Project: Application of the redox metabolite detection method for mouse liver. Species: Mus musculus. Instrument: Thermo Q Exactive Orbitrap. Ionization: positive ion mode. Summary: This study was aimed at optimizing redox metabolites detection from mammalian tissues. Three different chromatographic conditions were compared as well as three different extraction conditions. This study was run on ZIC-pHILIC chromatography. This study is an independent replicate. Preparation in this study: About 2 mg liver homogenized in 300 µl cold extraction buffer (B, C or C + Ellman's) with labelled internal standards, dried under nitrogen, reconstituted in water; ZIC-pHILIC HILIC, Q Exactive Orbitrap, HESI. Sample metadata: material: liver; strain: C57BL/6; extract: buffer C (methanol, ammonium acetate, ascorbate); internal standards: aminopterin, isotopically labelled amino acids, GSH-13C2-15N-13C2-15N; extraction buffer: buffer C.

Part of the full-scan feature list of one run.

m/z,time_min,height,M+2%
538.163,1.97,1.1e5,-
178.123,1.97,1.1e5,-
748.577,1.97,8.2e4,-
601.334,2.00,2.7e5,-
125.000,2.00,2.6e5,-
731.605,2.00,2.5e5,-
603.292,2.00,2.2e5,-
701.558,2.00,2.1e5,-
546.283,2.00,2.0e5,-
574.415,2.00,1.8e5,-
766.573,2.00,1.7e5,-
572.487,2.00,1.6e5,-
500.342,2.00,1.5e5,-
720.552,2.00,1.0e5,-
297.057,2.00,9.1e4,-
588.395,2.00,9.0e4,-
193.143,2.00,7.4e4,-
269.226,2.02,2.8e5,-
369.351,2.02,2.3e5,-
516.374,2.02,1.7e5,-
530.389,2.02,1.7e5,-
574.379,2.02,1.7e5,-
455.392,2.02,1.7e5,-
452.373,2.02,1.6e5,-
526.313,2.02,1.5e5,-
482.420,2.02,1.3e5,-
78.174,2.02,1.0e5,-
277.200,2.02,7.4e4,-
404.336,2.05,1.5e5,-
548.370,2.05,1.3e5,-
163.075,2.05,7.0e4,-
550.386,2.07,2.8e5,-
496.272,2.07,2.0e5,-
306.206,2.10,2.0e5,-
458.332,2.10,1.8e5,-
502.358,2.10,1.6e5,-
472.311,2.10,1.4e5,-
508.339,2.12,2.9e5,-
228.195,2.12,2.7e5,-
398.326,2.12,2.6e5,-
219.122,2.12,2.5e5,-
902.814,2.12,2.0e5,-
478.330,2.12,1.8e5,-
386.274,2.12,1.1e5,-
482.360,2.15,2.3e5,-
254.075,2.15,2.3e5,-
372.310,2.15,1.4e5,-
152.026,2.17,2.6e5,-
240.196,2.17,2.0e5,-
239.999,2.17,1.8e5,-
613.351,2.17,1.6e5,-
153.070,2.17,1.6e5,-
116.062,2.20,2.0e5,-
129.070,2.22,2.4e5,-
138.994,2.24,2.6e5,-
442.352,2.24,1.3e5,-
75.093,2.24,1.0e5,-
191.043,2.27,2.7e5,-
236.094,2.27,2.7e5,-
382.295,2.27,2.5e5,-
226.179,2.27,1.9e5,-
468.308,2.27,1.8e5,-
115.095,2.27,1.8e5,-
180.102,2.27,1.8e5,-
414.270,2.27,1.4e5,-
89.842,2.27,1.0e5,-
141.010,2.29,2.8e5,-
74.098,2.29,2.8e5,-
787.664,2.29,2.3e5,-
814.686,2.29,2.1e5,-
137.015,2.29,1.0e5,-
165.028,2.32,2.5e5,-
168.039,2.32,2.2e5,-
282.279,2.34,2.1e5,-
117.091,2.34,1.2e5,-
116.053,2.37,2.1e5,-
620.166,2.37,1.9e5,-
837.615,2.37,1.7e5,-
356.227,2.37,1.6e5,-
344.227,2.37,1.6e5,-
449.366,2.37,1.5e5,-
488.358,2.37,1.4e5,-
482.405,2.37,1.1e5,-
73.065,2.37,1.0e5,-
113.107,2.37,8.3e4,-
230.138,2.39,2.6e5,-
385.098,2.39,1.2e5,-
136.105,2.39,1.2e5,-
192.138,2.39,1.1e5,-
139.123,2.39,9.7e4,-
145.170,2.42,1.0e5,-
163.075,2.42,8.2e4,-
460.378,2.42,7.6e4,-
438.092,2.44,2.6e5,-
839.660,2.44,1.9e5,-
237.096,2.44,1.8e5,-
347.221,2.44,1.5e5,-
839.460,2.44,1.5e5,-
295.175,2.44,1.1e5,-
788.670,2.44,9.2e4,-
774.597,2.44,8.4e4,-
113.060,2.44,7.1e4,-
172.097,2.47,1.7e5,-
231.170,2.47,1.6e5,-
265.110,2.47,1.6e5,-
418.126,2.47,1.2e5,-
208.097,2.47,1.2e5,-
256.175,2.47,1.2e5,-
270.089,2.47,1.1e5,-
266.058,2.47,1.0e5,-
179.026,2.47,8.0e4,-
241.075,2.47,8.0e4,-
120.081,2.47,7.8e4,-
446.399,2.47,5.6e4,-
179.043,2.49,1.3e5,-
297.117,2.49,1.1e5,-
312.362,2.49,9.5e4,-
142.078,2.49,9.1e4,-
228.096,2.52,1.2e5,-
538.163,2.52,8.3e4,-
149.107,2.52,7.2e4,-
302.305,2.52,5.3e4,-
128.107,2.54,1.9e5,-
191.062,2.54,5.5e4,-
256.055,2.57,1.9e5,-
221.096,2.57,1.7e5,-
796.524,2.57,1.2e5,-
463.147,2.57,6.5e4,-
207.039,2.59,1.9e5,-
240.180,2.59,1.9e5,-
244.091,2.59,1.6e5,-
219.095,2.59,1.4e5,-
386.136,2.59,1.4e5,-
238.112,2.59,1.1e5,-
212.149,2.59,8.6e4,-
240.114,2.59,6.5e4,-
163.087,2.62,2.5e5,-
512.416,2.62,6.4e4,-
364.342,2.62,6.1e4,-
169.170,2.62,4.5e4,-
74.098,2.64,1.1e5,-
242.085,2.64,7.6e4,-
875.787,2.64,7.0e4,-
856.580,2.64,5.7e4,-
308.279,2.64,5.5e4,-
195.102,2.64,5.2e4,-
167.081,2.67,1.3e5,-
221.023,2.67,1.1e5,-
504.209,2.67,9.4e4,-
327.252,2.67,7.0e4,-
738.505,2.67,5.0e4,-
480.308,2.67,4.9e4,-
139.018,2.67,4.8e4,-
746.604,2.67,4.5e4,-
221.125,2.69,1.4e5,-
159.117,2.69,8.2e4,-
274.201,2.69,8.1e4,-
221.200,2.69,7.1e4,-
388.393,2.69,6.3e4,-
758.639,2.69,6.2e4,-
146.060,2.69,5.6e4,-
448.348,2.69,4.6e4,-
837.771,2.69,4.2e4,-
864.799,2.72,6.9e4,-
156.138,2.72,6.3e4,-
181.026,2.72,6.1e4,-
422.338,2.72,5.4e4,-
132.102,2.72,4.9e4,-
255.065,2.74,1.8e5,-
195.039,2.74,7.8e4,-
849.771,2.74,6.6e4,-
101.096,2.74,4.7e4,-
101.060,2.74,4.0e4,-
116.107,2.77,5.8e4,-
354.124,2.77,4.6e4,-
193.041,2.79,1.9e5,-
489.398,2.79,1.4e5,-
250.086,2.79,8.5e4,-
325.143,2.79,7.5e4,-
846.752,2.79,6.2e4,-
295.165,2.79,4.6e4,-
269.095,2.82,2.2e5,-
221.036,2.82,2.0e5,-
294.140,2.82,1.7e5,-
229.154,2.82,1.5e5,-
223.034,2.82,7.6e4,-
117.139,2.82,5.9e4,-
89.060,2.84,1.8e5,-
205.086,2.87,8.3e4,-
228.048,2.87,5.7e4,-
305.303,2.87,3.6e4,-
258.070,2.89,1.1e5,-
110.024,2.89,9.7e4,-
397.152,2.89,9.1e4,-
452.108,2.89,6.8e4,-
141.091,2.89,5.4e4,-
159.149,2.89,4.4e4,-
196.154,2.92,1.2e5,-
424.113,2.92,8.6e4,-
820.738,2.92,7.3e4,-
133.086,2.92,5.2e4,-
326.378,2.92,4.8e4,-
250.051,2.92,4.5e4,-
161.092,2.92,4.3e4,-
614.483,2.92,4.2e4,-
72.081,2.92,4.2e4,-
74.099,2.92,4.1e4,-
267.133,2.92,2.9e4,-
187.054,2.94,6.4e4,-
298.096,2.97,1.8e5,-
401.118,2.97,5.4e4,-
206.066,2.99,1.4e5,-
192.069,2.99,6.9e4,-
834.753,2.99,5.6e4,-
476.322,2.99,3.9e4,-
153.091,2.99,3.4e4,-
848.768,3.02,1.0e5,-
144.102,3.02,6.2e4,-
173.119,3.02,3.9e4,-
131.162,3.04,1.4e5,-
297.058,3.04,1.1e5,-
436.160,3.04,6.3e4,-
213.160,3.04,5.0e4,-
822.753,3.07,1.3e5,-
306.064,3.07,9.4e4,-
155.081,3.07,8.0e4,-
628.550,3.07,7.9e4,-
118.086,3.07,6.3e4,-
236.059,3.07,5.0e4,-
190.050,3.07,4.9e4,-
449.294,3.07,4.7e4,-
236.121,3.07,4.3e4,-
291.253,3.07,4.3e4,-
306.300,3.07,3.8e4,-
929.835,3.07,3.6e4,-
295.120,3.07,3.4e4,-
284.196,3.09,2.0e5,-
102.055,3.09,1.3e5,-
465.377,3.09,8.3e4,-
906.844,3.09,7.6e4,-
336.310,3.09,7.6e4,-
144.138,3.09,7.5e4,-
179.107,3.09,5.7e4,-
408.368,3.09,5.5e4,-
355.284,3.09,5.4e4,-
370.432,3.09,5.4e4,-
837.772,3.09,5.2e4,-
99.055,3.09,4.4e4,-
902.816,3.12,2.5e5,-
878.814,3.12,1.4e5,-
253.191,3.12,1.2e5,-
123.038,3.12,1.2e5,-
416.373,3.12,1.1e5,-
247.107,3.12,1.1e5,-
460.269,3.12,9.8e4,-
434.334,3.12,9.7e4,-
851.787,3.12,8.4e4,-
862.784,3.12,7.8e4,-
380.241,3.12,6.0e4,-
330.227,3.12,5.8e4,-
116.071,3.12,5.5e4,-
520.436,3.12,5.0e4,-
155.107,3.12,4.9e4,-
87.399,3.12,4.4e4,-
123.046,3.14,1.9e5,-
277.199,3.14,1.3e5,-
304.212,3.14,1.2e5,-
258.170,3.14,8.0e4,-
435.300,3.14,7.5e4,-
341.397,3.14,6.8e4,-
400.254,3.14,6.2e4,-
244.190,3.14,5.1e4,-
292.165,3.14,5.0e4,-
256.175,3.14,4.7e4,-
123.063,3.17,2.8e5,-
123.067,3.17,1.8e5,-
305.161,3.17,1.2e5,-
421.321,3.17,5.6e4,-
448.349,3.17,5.3e4,-
72.081,3.17,4.5e4,-
930.847,3.19,2.0e5,-
476.394,3.19,1.5e5,-
119.060,3.19,1.3e5,-
433.126,3.19,1.1e5,-
656.582,3.19,9.5e4,-
810.752,3.19,8.3e4,-
577.413,3.19,7.2e4,-
117.102,3.19,6.9e4,-
170.118,3.19,6.6e4,-
580.322,3.19,6.3e4,-
149.013,3.19,5.7e4,-
226.159,3.19,5.2e4,-
752.513,3.19,4.3e4,-
80.049,3.22,2.3e5,-
78.034,3.22,1.1e5,-
164.082,3.22,8.1e4,-
305.268,3.22,6.6e4,-
177.066,3.22,6.2e4,-
400.305,3.22,5.9e4,-
268.104,3.22,5.9e4,-
493.408,3.22,5.9e4,-
192.168,3.22,5.8e4,-
614.483,3.22,4.9e4,-
237.169,3.22,4.5e4,-
107.070,3.22,4.2e4,-
136.039,3.24,1.9e5,-
415.211,3.24,9.2e4,-
244.154,3.24,8.6e4,-
398.100,3.24,8.3e4,-
122.048,3.24,7.7e4,-
116.107,3.24,6.4e4,-
533.387,3.24,5.0e4,-
170.092,3.27,1.9e5,-
226.144,3.27,1.2e5,-
206.048,3.27,1.2e5,-
468.389,3.27,1.1e5,-
394.353,3.27,1.0e5,-
546.464,3.27,8.2e4,-
327.077,3.27,8.1e4,-
684.612,3.27,8.0e4,-
824.768,3.27,7.9e4,-
461.168,3.27,7.7e4,-
823.756,3.27,7.5e4,-
203.139,3.27,7.4e4,-
175.048,3.27,7.4e4,-
476.321,3.27,6.0e4,-
454.066,3.27,5.5e4,-
355.116,3.27,5.2e4,-
182.190,3.27,5.1e4,-
262.165,3.27,4.4e4,-
424.113,3.27,4.4e4,-
167.093,3.29,7.8e4,-
294.227,3.29,7.6e4,-
354.285,3.29,5.3e4,-
174.992,3.29,4.5e4,-
837.771,3.29,4.5e4,-
215.158,3.32,6.4e4,-
380.337,3.32,6.3e4,-
901.803,3.32,6.1e4,-
184.073,3.32,4.7e4,-
284.331,3.32,4.4e4,-
176.038,3.34,2.6e5,-
144.065,3.34,1.5e5,-
188.092,3.34,1.3e5,-
302.196,3.34,9.8e4,-
472.340,3.34,8.9e4,-
460.074,3.34,8.4e4,-
794.722,3.34,6.9e4,-
928.832,3.34,6.3e4,-
142.123,3.34,6.1e4,-
126.055,3.34,5.7e4,-
326.207,3.34,5.6e4,-
161.092,3.37,1.2e5,-
415.042,3.37,1.1e5,-
146.081,3.37,8.5e4,-
250.080,3.37,7.4e4,-
171.100,3.37,7.3e4,-
214.091,3.37,5.5e4,-
117.139,3.37,5.4e4,-
233.150,3.37,5.0e4,-
243.079,3.37,4.1e4,-
139.112,3.37,4.0e4,-
620.166,3.37,3.7e4,-
312.192,3.37,3.4e4,-
149.060,3.37,3.3e4,-
251.090,3.39,1.6e5,-
414.095,3.39,7.1e4,-
358.201,3.39,5.4e4,-
233.092,3.39,5.2e4,-
154.086,3.39,4.7e4,-
168.123,3.39,4.1e4,-
240.106,3.39,3.6e4,-
206.067,3.39,3.5e4,-
178.123,3.42,1.4e5,-
144.927,3.42,1.0e5,-
765.524,3.42,5.2e4,-
291.163,3.42,5.0e4,-
427.117,3.44,2.8e5,-
269.095,3.44,2.0e5,-
253.118,3.47,5.9e4,-
151.112,3.47,3.2e4,-
158.027,3.47,3.2e4,-
185.165,3.47,2.8e4,-
290.196,3.49,5.0e4,-
510.311,3.49,4.0e4,-
139.050,3.52,2.4e5,-
147.076,3.52,6.8e4,-
113.107,3.52,5.8e4,-
75.093,3.52,4.2e4,-
333.300,3.52,3.3e4,-
74.060,3.52,2.7e4,-
121.040,3.54,2.5e5,-
140.082,3.54,5.9e4,-
125.096,3.54,4.7e4,-
178.035,3.54,4.4e4,-
275.258,3.54,3.5e4,-
797.741,3.57,4.0e4,-
835.756,3.57,3.3e4,-
233.174,3.57,2.9e4,-
239.175,3.59,2.8e5,-
